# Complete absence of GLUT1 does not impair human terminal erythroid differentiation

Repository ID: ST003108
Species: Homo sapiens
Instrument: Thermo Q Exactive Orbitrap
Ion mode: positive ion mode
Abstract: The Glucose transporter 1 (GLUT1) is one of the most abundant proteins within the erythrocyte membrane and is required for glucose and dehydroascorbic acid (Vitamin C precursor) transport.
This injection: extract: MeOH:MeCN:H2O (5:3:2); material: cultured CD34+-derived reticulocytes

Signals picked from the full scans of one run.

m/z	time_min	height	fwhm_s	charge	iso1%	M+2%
633.1491	3.11	1.0e5	3	1	54	39
223.0634	3.11	1.0e5	3	-	-	-
656.2249	3.11	5.9e4	3	1	67	42
355.0694	3.11	3.9e4	3	-	-	-
445.1192	3.11	3.3e4	3	1	37	-
248.0586	3.11	1.5e4	3	-	-	-
224.0625	3.11	1.3e4	4	-	-	-
225.0601	3.11	1.3e4	3	-	-	-
825.6514	3.11	5.4e3	3	-	-	-
503.3699	3.12	1.1e5	3	1	35	-
780.5515	3.12	3.4e4	8	1	49	-
794.5315	3.12	1.9e4	7	1	56	-
463.3775	3.12	1.8e4	4	-	-	-
601.4859	3.12	1.8e4	7	-	-	-
802.5324	3.12	1.7e4	7	1	55	-
792.5876	3.12	1.0e4	5	-	-	-
459.3441	3.12	8.4e3	2	-	-	-
769.6704	3.12	5.4e3	6	-	-	-
804.5496	3.13	8.6e4	7	1	47	-
756.5506	3.13	5.7e4	7	1	44	19
810.5965	3.13	5.6e4	7	1	43	-
665.5683	3.13	3.5e4	6	1	44	-
768.5866	3.13	2.8e4	6	1	56	-
794.6017	3.13	2.7e4	7	-	-	-
971.5841	3.13	2.6e4	3	1	67	-
838.5570	3.13	2.4e4	8	1	53	-
339.2866	3.13	1.6e4	2	-	-	-
881.7553	3.13	1.4e4	7	-	-	-
832.5827	3.13	1.4e4	8	1	76	-
796.5808	3.13	1.2e4	6	-	-	-
614.5470	3.13	1.1e4	7	1	42	-
820.5454	3.13	1.1e4	7	1	60	-
838.6285	3.13	9.2e3	7	-	-	-
834.6525	3.13	7.9e3	10	-	-	-
835.6632	3.13	7.8e3	8	-	-	-
401.3408	3.13	7.4e3	3	-	-	-
816.6445	3.13	6.7e3	12	-	-	-
854.5648	3.13	6.5e3	6	-	-	-
800.6485	3.13	6.5e3	10	-	-	-
641.5095	3.13	6.3e3	3	-	-	-
670.6094	3.13	5.7e3	4	-	-	-
497.3811	3.13	5.1e3	4	-	-	-
725.5559	3.14	1.2e5	8	1	41	10
750.5420	3.14	1.1e5	31	1	47	-
808.5812	3.14	1.0e5	7	1	48	-
806.5676	3.14	7.4e4	17	1	48	-
270.2787	3.14	7.3e4	3	1	20	-
828.5498	3.14	5.2e4	7	1	52	-
641.4780	3.14	4.9e4	7	1	52	18
784.5747	3.14	4.5e4	7	1	61	-
809.6654	3.14	3.7e4	7	1	56	-
818.5997	3.14	3.2e4	7	1	55	-
840.5705	3.14	2.6e4	9	1	48	24
822.5611	3.14	2.4e4	7	1	52	-
419.3513	3.14	2.1e4	3	-	-	-
834.5968	3.14	2.0e4	7	1	59	-
748.5260	3.14	1.8e4	49	1	58	-
778.5336	3.14	1.5e4	7	1	51	-
800.5807	3.14	1.4e4	7	1	49	-
619.5268	3.14	1.3e4	7	1	39	-
766.5699	3.14	1.2e4	6	-	-	-
615.4955	3.14	1.1e4	7	-	-	-
824.5777	3.14	1.0e4	8	-	-	-
546.3536	3.14	1.0e4	11	-	-	-
823.6379	3.14	9.9e3	10	-	-	-
817.5846	3.14	9.9e3	8	-	-	-
844.6173	3.14	9.5e3	5	-	-	-
353.2292	3.14	8.5e3	9	-	-	-
825.4813	3.14	8.4e3	11	-	-	-
647.5572	3.14	7.9e3	6	-	-	-
802.5928	3.14	6.7e3	4	-	-	-
855.7400	3.14	6.1e3	4	-	-	-
739.5065	3.14	6.1e3	26	-	-	-
586.5161	3.15	1.3e5	5	1	43	9
441.3333	3.15	1.2e5	3	1	30	-
140.0681	3.15	8.6e4	9	1	7	-
796.5470	3.15	3.7e4	7	1	52	-
907.7709	3.15	2.5e4	7	1	58	18
774.5646	3.15	1.9e4	6	1	39	-
749.6232	3.15	8.0e3	9	-	-	-
723.5406	3.15	7.7e3	7	-	-	-
859.5845	3.15	5.6e3	5	-	-	-
457.3281	3.15	1.4e4	3	-	-	-
413.3232	3.15	6.2e3	14	-	-	-
267.0584	3.15	5.7e3	8	-	-	-
118.0654	3.15	5.2e3	12	-	-	-
546.5238	3.15	5.1e3	4	-	-	-
298.3101	3.16	3.2e4	3	-	-	-
686.6049	3.16	2.6e4	6	1	53	-
564.5344	3.16	1.7e4	7	1	40	-
254.1567	3.16	1.4e4	58	-	-	-
602.4885	3.16	1.2e4	7	-	-	-
717.6351	3.16	1.1e4	10	-	-	-
882.7586	3.16	9.2e3	7	-	-	-
487.3598	3.16	8.8e3	19	-	-	-
664.6227	3.16	8.3e3	6	-	-	-
703.2129	3.16	8.2e3	21	1	63	-
559.1306	3.16	7.8e3	19	-	-	-
640.5622	3.16	5.7e3	3	-	-	-
295.0898	3.16	5.7e3	7	-	-	-
